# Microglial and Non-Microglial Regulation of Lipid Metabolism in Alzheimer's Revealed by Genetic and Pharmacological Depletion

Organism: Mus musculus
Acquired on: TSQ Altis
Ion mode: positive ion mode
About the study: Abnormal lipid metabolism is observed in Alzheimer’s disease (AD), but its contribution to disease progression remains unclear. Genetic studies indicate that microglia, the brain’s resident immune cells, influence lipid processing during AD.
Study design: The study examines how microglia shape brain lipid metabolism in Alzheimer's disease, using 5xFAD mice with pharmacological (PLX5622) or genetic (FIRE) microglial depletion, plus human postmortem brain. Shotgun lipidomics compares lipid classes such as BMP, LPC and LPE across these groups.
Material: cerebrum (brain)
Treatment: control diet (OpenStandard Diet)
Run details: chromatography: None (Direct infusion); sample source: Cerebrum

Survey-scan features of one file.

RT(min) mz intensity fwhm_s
0.82 960.6 2.0e5 256
0.83 748.9 3.1e5 254
0.85 725.6 3.4e5 277
0.85 893.8 2.1e5 270
0.85 988.2 1.9e5 11
0.87 597.7 2.9e5 9
0.87 825.5 2.9e5 264
0.87 571.0 2.4e5 8
0.87 852.3 2.1e5 7
0.87 946.1 2.0e5 11
0.87 569.7 2.0e5 9
0.87 619.8 1.9e5 258
0.89 713.6 2.8e5 311
0.89 714.6 2.4e5 32
0.89 857.1 2.1e5 9
0.89 708.2 1.9e5 8
0.90 751.7 4.2e5 17
0.90 672.9 3.2e5 263
0.90 827.4 3.1e5 268
0.90 687.9 2.8e5 11
0.90 915.6 2.5e5 16
0.90 985.9 2.1e5 268
0.90 946.9 2.0e5 281
0.90 923.3 2.0e5 260
0.92 892.6 2.6e5 278
0.92 976.6 2.4e5 33
0.92 667.4 2.3e5 248
0.92 922.0 1.9e5 6
0.92 554.3 1.9e5 17
0.94 599.5 5.7e5 11
0.94 604.5 3.5e5 16
0.94 574.8 2.6e5 9
0.94 872.9 2.5e5 247
0.94 637.7 2.4e5 303
0.94 586.5 2.3e5 35
0.95 644.5 2.5e5 278
0.95 721.8 2.2e5 250
0.95 985.4 2.1e5 263
0.95 622.5 2.1e5 255
0.97 645.8 2.8e5 255
0.97 677.5 2.4e5 12
0.97 945.6 2.2e5 247
0.97 986.8 2.2e5 270
0.97 714.3 2.1e5 253
0.97 911.2 2.0e5 255
0.99 515.4 2.2e5 5
0.99 641.4 2.2e5 279
0.99 582.5 2.0e5 4
0.99 726.0 2.0e5 248
1.00 970.1 2.0e5 249
1.00 980.9 1.9e5 246
5.02 729.9 2.7e5 251
5.02 876.7 2.1e5 254
5.02 996.8 1.9e5 253
5.05 613.7 2.8e5 252
5.05 942.4 2.5e5 261
5.05 993.7 2.4e5 288
5.05 961.4 2.2e5 263
5.06 721.5 3.1e5 247
5.06 717.2 2.6e5 5
5.06 999.1 2.3e5 12
5.06 937.6 2.2e5 317
5.06 829.2 2.0e5 6
5.08 715.8 3.5e5 4
5.08 825.8 2.9e5 13
5.08 677.0 2.3e5 253
5.08 903.2 2.3e5 258
5.08 876.4 2.3e5 251
5.08 930.1 2.3e5 264
5.08 989.2 2.2e5 264
5.08 703.3 2.1e5 256
5.09 689.9 2.4e5 254
5.09 957.9 2.3e5 292
5.09 917.1 2.2e5 6
5.09 934.5 2.2e5 267
5.09 895.9 2.2e5 258
5.09 918.1 2.1e5 7
5.09 853.1 2.1e5 5
5.09 672.4 2.1e5 272
5.10 674.8 3.4e5 256
5.10 673.4 3.2e5 256
5.10 932.1 2.2e5 259
5.10 977.0 1.9e5 257
5.12 715.6 4.8e5 273
5.12 982.7 2.3e5 278
5.12 955.8 2.2e5 14
5.12 967.7 2.1e5 6
5.12 720.0 2.1e5 10
5.12 625.7 2.0e5 6
5.13 623.4 3.1e5 27
5.13 884.6 3.1e5 252
5.13 879.6 2.4e5 303
5.13 747.9 2.4e5 14
5.13 969.4 2.2e5 22
5.13 878.2 2.1e5 260
5.13 929.9 2.0e5 6
5.13 906.2 2.0e5 13
5.14 710.1 2.6e5 14
5.14 868.3 2.4e5 258
5.14 887.4 2.4e5 272
5.14 965.7 2.3e5 34
5.14 946.7 2.2e5 300
5.14 638.7 2.1e5 76
5.14 975.0 2.0e5 17
5.14 846.1 2.0e5 10
5.16 995.7 2.6e5 303
5.16 954.9 2.6e5 11
5.16 862.3 2.5e5 7
5.16 875.7 2.2e5 267
5.17 922.8 2.2e5 28
5.17 940.0 2.1e5 263
5.18 883.8 3.4e5 317
5.18 888.4 2.7e5 259
5.18 894.7 2.5e5 293
5.18 907.6 2.5e5 24
5.18 981.1 2.4e5 19
5.18 984.8 2.4e5 270
5.18 918.7 2.3e5 290
5.18 954.6 2.2e5 275
5.18 927.7 2.2e5 17
5.18 691.1 2.2e5 7
5.18 657.2 2.1e5 6
5.18 891.0 2.1e5 264
5.18 962.2 2.0e5 300
5.18 992.3 2.0e5 268
5.18 960.8 1.9e5 12
5.18 620.6 1.9e5 14
5.20 711.5 3.0e5 270
5.20 851.6 2.8e5 22
5.20 930.9 2.7e5 6
5.20 677.5 2.4e5 16
5.20 990.2 2.2e5 9
5.20 966.6 2.2e5 17
5.20 911.3 1.9e5 16
5.21 659.2 4.1e5 3
5.21 707.5 3.2e5 269
5.21 911.8 2.8e5 287
5.21 867.1 2.4e5 6
5.21 920.8 2.4e5 264
5.21 647.9 2.3e5 10
5.21 619.1 2.3e5 7
5.21 910.9 2.2e5 20
5.21 944.3 2.2e5 16
5.21 649.0 2.1e5 261
5.21 973.5 2.0e5 4
5.21 683.8 1.9e5 6
5.22 956.6 2.1e5 37
5.22 948.6 2.1e5 26
5.22 995.0 2.0e5 282
5.22 936.0 2.0e5 5
5.22 698.7 2.0e5 4
5.22 859.2 1.9e5 6
5.22 641.0 1.9e5 13
5.22 996.9 1.9e5 6
5.24 613.2 3.3e5 9
5.24 665.4 1.9e5 18
5.24 990.7 1.9e5 10
5.25 913.4 3.9e5 4
5.25 730.3 3.2e5 7
5.25 971.1 2.6e5 17
5.25 986.4 2.4e5 268
5.25 705.0 2.2e5 11
5.25 931.3 2.1e5 27
5.25 968.1 1.9e5 297
5.25 952.7 1.9e5 294
5.26 777.6 5.4e5 299
5.26 853.6 3.2e5 293
5.26 859.6 2.8e5 18
5.26 635.5 2.5e5 55
5.26 720.6 2.5e5 20
5.26 705.6 2.4e5 298
5.26 714.4 2.3e5 8
5.26 985.8 2.2e5 24
5.26 963.8 2.2e5 271
5.26 977.8 2.2e5 47
5.28 898.0 2.9e5 20
5.28 844.8 2.8e5 6
5.28 939.6 2.4e5 11
5.28 863.6 2.4e5 308
5.28 748.8 2.4e5 4
5.28 637.1 2.2e5 277
5.28 728.2 1.9e5 26
5.29 830.4 3.2e5 10
5.29 731.9 2.4e5 11
5.29 864.0 2.4e5 6
5.29 973.7 2.3e5 295
5.29 881.4 2.2e5 26
5.29 639.6 2.1e5 20
5.29 924.8 2.0e5 20
5.29 638.3 2.0e5 16
5.29 869.1 2.0e5 3
5.29 988.1 2.0e5 16
5.30 890.3 2.0e5 17
5.32 823.6 3.1e5 275
5.32 637.2 2.3e5 33
5.32 875.3 2.2e5 268
5.33 854.2 2.7e5 8
5.33 852.3 2.2e5 11
5.33 920.1 1.9e5 17
5.33 894.1 1.9e5 26
